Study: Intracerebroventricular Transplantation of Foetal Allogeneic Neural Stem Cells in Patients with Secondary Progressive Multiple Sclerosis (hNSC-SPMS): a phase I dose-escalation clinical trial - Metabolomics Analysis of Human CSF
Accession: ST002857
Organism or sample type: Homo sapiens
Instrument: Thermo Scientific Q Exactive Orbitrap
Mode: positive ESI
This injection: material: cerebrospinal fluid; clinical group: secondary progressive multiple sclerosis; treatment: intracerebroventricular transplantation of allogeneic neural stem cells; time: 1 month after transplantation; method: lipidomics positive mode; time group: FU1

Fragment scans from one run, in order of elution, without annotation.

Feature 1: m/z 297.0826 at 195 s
66.899:6 91.058:30 131.061:7 225.044:17 234.014:7 256.264:39 266.998:10 281.053:23 283.030:100

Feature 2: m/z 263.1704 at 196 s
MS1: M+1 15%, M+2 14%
101.009:10 119.019:92 137.029:61 161.040:32 161.066:100 179.052:20 179.076:83 203.112:5

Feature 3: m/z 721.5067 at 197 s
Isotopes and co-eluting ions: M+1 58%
59.061:100 87.951:43 88.923:33 515.588:41 699.143:46 710.602:46

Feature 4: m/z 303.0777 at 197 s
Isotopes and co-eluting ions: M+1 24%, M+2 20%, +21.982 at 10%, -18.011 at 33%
55.196:68 93.563:85 104.663:96 134.335:89 185.369:100

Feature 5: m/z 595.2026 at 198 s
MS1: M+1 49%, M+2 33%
59.061:100 66.024:54 91.058:80 154.834:70 361.389:65

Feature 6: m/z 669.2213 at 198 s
59.061:100 66.023:48 71.878:47 125.962:62 131.109:53

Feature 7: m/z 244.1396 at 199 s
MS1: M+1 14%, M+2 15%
101.009:9 119.019:100 137.030:59 142.035:63 160.045:29 161.041:10 161.066:89 179.054:6 179.076:68 184.082:6

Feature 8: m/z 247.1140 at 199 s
104.993:55 121.993:38 124.087:68 140.004:52 145.009:30 163.020:43 164.015:26 164.040:19 182.027:26 182.051:52 205.004:31 205.988:100 238.785:17

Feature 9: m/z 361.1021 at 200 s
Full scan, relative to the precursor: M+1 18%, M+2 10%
55.896:12 57.050:10 61.081:11 73.995:13 113.868:11 258.999:35 277.008:100 307.710:13 337.264:14

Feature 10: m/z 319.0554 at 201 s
140.909:88 162.107:100 172.802:92 181.969:99 307.295:100

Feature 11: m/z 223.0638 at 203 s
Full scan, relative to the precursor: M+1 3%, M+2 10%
61.977:10 63.077:11 138.989:18 207.861:13 223.063:100

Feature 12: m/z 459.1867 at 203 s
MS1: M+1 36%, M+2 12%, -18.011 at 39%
51.953:48 361.148:88 398.207:77 399.043:68 399.166:100 409.494:62

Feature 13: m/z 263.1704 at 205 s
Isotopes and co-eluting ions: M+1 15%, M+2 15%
101.009:9 119.019:87 137.030:65 161.040:35 161.066:100 179.052:22 179.076:93 203.113:6

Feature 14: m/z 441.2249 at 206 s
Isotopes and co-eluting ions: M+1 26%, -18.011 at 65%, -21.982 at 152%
72.939:33 73.092:29 168.797:36 441.220:100

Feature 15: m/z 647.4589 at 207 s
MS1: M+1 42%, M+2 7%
128.940:39 130.853:45 296.164:44 301.798:52 422.866:42 455.456:47 468.948:41 647.453:100

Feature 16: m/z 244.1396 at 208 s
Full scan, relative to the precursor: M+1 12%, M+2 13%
101.009:10 119.019:99 137.030:70 142.035:65 160.045:35 161.041:12 161.066:100 179.052:9 179.076:95 184.082:6

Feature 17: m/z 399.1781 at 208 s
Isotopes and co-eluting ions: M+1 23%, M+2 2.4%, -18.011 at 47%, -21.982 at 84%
57.970:20 118.927:28 184.962:26 233.947:22 389.689:29 399.177:100

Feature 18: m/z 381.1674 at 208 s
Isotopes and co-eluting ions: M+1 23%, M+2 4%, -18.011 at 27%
57.008:52 75.981:61 79.024:58 81.968:61 145.162:66 381.163:100

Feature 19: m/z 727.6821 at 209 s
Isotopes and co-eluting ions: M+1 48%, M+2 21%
115.119:40 149.064:52 171.013:100 195.116:51 341.758:64 391.762:52

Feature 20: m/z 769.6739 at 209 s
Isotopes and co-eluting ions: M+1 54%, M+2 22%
152.043:93 342.993:84 349.315:81 380.178:80 616.881:100

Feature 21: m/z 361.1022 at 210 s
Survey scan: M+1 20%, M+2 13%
50.041:17 66.929:19 156.143:22 258.998:50 276.967:24 277.009:100

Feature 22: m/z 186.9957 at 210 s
100.020:15 104.993:100 140.004:20 145.098:27 153.116:16

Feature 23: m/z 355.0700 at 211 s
73.048:26 73.083:12 91.058:100 285.011:61 291.887:13 355.070:21

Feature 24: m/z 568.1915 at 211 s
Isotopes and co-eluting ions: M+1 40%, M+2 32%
75.954:76 91.058:78 113.963:83 162.880:78 294.159:93 398.402:100

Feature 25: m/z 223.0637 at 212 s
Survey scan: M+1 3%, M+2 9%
53.179:12 56.713:13 57.485:11 65.490:12 80.737:12 82.665:13 96.600:19 107.352:13 117.148:12 118.618:14 175.441:14 185.302:16 207.032:20 223.063:100

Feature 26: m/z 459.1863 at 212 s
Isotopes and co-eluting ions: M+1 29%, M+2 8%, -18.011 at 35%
69.059:63 205.011:83 213.272:100 253.199:78 277.987:70 417.175:92

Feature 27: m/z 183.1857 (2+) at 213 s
53.003:2 54.916:1 54.922:1 57.071:4 58.249:1 71.086:14 71.297:1 84.081:5 86.097:14 87.760:2 91.266:2 98.096:2 100.113:16 118.967:2 136.617:2 139.173:2 139.769:2 140.090:1 142.035:3 160.045:7 178.056:5 183.186:100

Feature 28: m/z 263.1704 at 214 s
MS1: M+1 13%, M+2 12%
101.009:13 101.951:5 119.019:96 137.030:63 160.046:6 161.040:45 161.066:100 179.051:28 179.076:78 203.113:5

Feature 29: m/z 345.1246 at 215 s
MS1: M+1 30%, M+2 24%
56.903:7 88.998:10 89.005:9 261.030:100 285.298:37 316.329:10

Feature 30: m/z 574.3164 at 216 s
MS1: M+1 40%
64.582:46 65.651:53 71.162:57 90.186:53 90.833:55 109.135:65 110.506:61 212.846:65 259.451:74 299.162:100 350.570:69

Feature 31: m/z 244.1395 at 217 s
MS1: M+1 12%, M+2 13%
101.009:10 119.019:100 137.030:65 142.035:58 160.045:31 161.041:11 161.066:87 179.052:7 179.076:63 184.082:6

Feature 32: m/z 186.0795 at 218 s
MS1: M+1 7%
84.922:22 121.016:100 121.024:27 139.027:94 144.033:63 168.138:29

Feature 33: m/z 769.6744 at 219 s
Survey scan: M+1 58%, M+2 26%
117.068:80 155.805:83 232.995:98 382.973:84 388.953:100

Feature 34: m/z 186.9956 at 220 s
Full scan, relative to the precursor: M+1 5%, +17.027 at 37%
51.772:15 53.194:16 55.706:17 104.993:100 110.692:20 163.977:25 175.373:23

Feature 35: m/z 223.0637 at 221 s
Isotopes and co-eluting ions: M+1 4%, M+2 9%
159.809:13 192.772:14 223.063:100

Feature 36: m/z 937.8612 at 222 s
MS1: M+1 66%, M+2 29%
66.075:62 67.956:77 134.105:87 197.873:80 272.988:82 672.780:100 688.000:91

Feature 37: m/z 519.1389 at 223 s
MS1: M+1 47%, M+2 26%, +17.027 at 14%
50.027:78 71.465:91 207.608:100

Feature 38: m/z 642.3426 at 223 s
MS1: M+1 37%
53.237:78 74.516:75 177.887:87 191.108:85 202.085:100

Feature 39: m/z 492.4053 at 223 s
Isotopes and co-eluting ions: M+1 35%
87.052:72 111.145:73 160.031:78 333.277:92 381.977:100

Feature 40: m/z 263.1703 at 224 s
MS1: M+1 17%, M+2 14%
101.009:10 119.019:87 119.960:5 137.030:54 143.055:4 160.046:7 161.040:47 161.066:100 178.057:6 179.051:28 179.076:77
